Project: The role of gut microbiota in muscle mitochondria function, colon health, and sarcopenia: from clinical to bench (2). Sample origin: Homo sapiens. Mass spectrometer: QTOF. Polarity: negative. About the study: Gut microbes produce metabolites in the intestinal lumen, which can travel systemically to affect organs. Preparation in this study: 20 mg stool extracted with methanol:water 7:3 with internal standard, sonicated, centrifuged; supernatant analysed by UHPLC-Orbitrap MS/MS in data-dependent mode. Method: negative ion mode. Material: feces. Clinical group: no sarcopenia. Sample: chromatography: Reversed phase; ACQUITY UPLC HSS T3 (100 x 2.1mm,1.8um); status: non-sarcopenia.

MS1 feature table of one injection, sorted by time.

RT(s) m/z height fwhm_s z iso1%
356 211.946 4.3e2 9 - -
356 325.201 3.2e2 8 - -
357 567.298 1.1e3 4 1 28
357 217.850 3.7e2 8 - -
357 110.984 3.5e2 6 - -
357 125.874 3.4e2 10 - -
357 213.150 2.7e2 2 - -
357 194.956 3.6e2 14 - -
357 610.330 3.5e2 5 - -
358 407.139 7.7e2 3 - -
358 549.094 4.5e2 3 - -
358 519.378 8.8e2 3 - -
358 473.109 8.2e2 3 - -
358 514.123 6.3e2 3 - -
358 157.054 4.2e2 2 - -
358 455.263 3.8e2 19 - -
359 426.065 4.6e2 2 - -
359 475.107 3.7e2 2 - -
359 323.184 3.6e2 4 - -
359 428.062 3.6e2 2 - -
359 503.300 9.8e2 3 - -
359 981.015 3.5e2 3 - -
359 364.937 2.7e2 6 - -
360 429.247 3.3e2 5 - -
360 257.082 1.4e3 4 - -
360 210.949 4.2e2 9 - -
361 198.907 5.0e2 58 - -
361 243.160 3.8e2 17 - -
362 397.205 1.3e3 4 1 28
362 258.819 4.7e2 11 - -
362 343.212 6.0e2 8 - -
362 339.181 3.8e2 13 - -
362 369.227 3.1e2 6 - -
362 360.107 2.5e2 3 - -
363 356.006 1.3e3 3 - -
363 391.982 1.1e3 4 - -
363 167.144 8.1e2 3 - -
363 314.118 5.4e2 4 - -
363 327.113 4.5e2 2 - -
363 365.059 4.4e2 3 - -
363 349.091 4.1e2 2 - -
363 394.243 3.7e2 3 - -
363 395.243 3.6e2 32 - -
363 470.070 3.1e2 2 - -
363 467.275 2.9e2 5 - -
363 295.061 1.3e3 4 - -
363 330.086 1.3e3 3 - -
363 389.985 1.1e3 4 - -
363 239.092 4.3e2 2 - -
363 393.979 3.6e2 2 - -
363 481.278 3.4e2 3 - -
363 373.166 3.3e2 6 - -
363 303.067 3.1e2 2 - -
364 407.279 7.8e2 4 - -
364 325.071 6.4e2 3 - -
364 325.201 4.5e2 12 - -
364 551.265 2.9e2 2 - -
364 446.289 4.5e2 2 - -
365 255.159 3.6e2 5 - -
365 253.827 3.1e2 6 - -
365 127.113 2.6e2 12 - -
366 194.956 3.5e2 11 - -
366 153.868 3.2e2 4 - -
366 493.314 3.0e2 3 - -
366 110.984 3.0e2 6 - -
366 270.974 2.3e2 3 - -
366 495.331 1.4e3 4 1 34
366 471.287 7.7e2 3 - -
366 371.149 6.7e2 3 - -
366 498.289 4.3e2 3 - -
366 311.998 3.4e2 4 - -
367 437.253 7.7e2 4 - -
367 565.281 4.2e2 3 - -
367 211.000 2.7e2 5 - -
367 341.196 5.1e2 6 - -
367 268.982 4.4e2 5 - -
367 417.922 4.2e2 2 - -
367 119.947 4.0e2 24 - -
367 363.941 3.0e2 13 - -
368 371.243 4.2e2 10 - -
368 503.299 5.1e2 5 - -
368 467.299 4.4e2 16 - -
368 520.909 3.5e2 8 - -
368 403.269 2.6e2 3 - -
369 301.071 7.5e2 3 - -
369 509.307 2.9e2 9 - -
369 439.269 6.2e2 51 - -
369 285.040 6.0e2 13 - -
369 553.318 4.9e2 9 - -
369 245.895 4.4e2 15 - -
369 298.144 3.4e2 3 - -
369 391.179 2.8e2 6 - -
370 255.030 1.1e3 9 - -
370 103.977 3.4e2 17 - -
370 257.174 3.0e2 6 - -
371 503.336 1.0e3 7 1 34
371 256.821 2.8e2 9 - -
371 423.274 4.4e2 10 - -
371 193.816 3.5e2 6 - -
371 409.223 2.6e2 5 - -
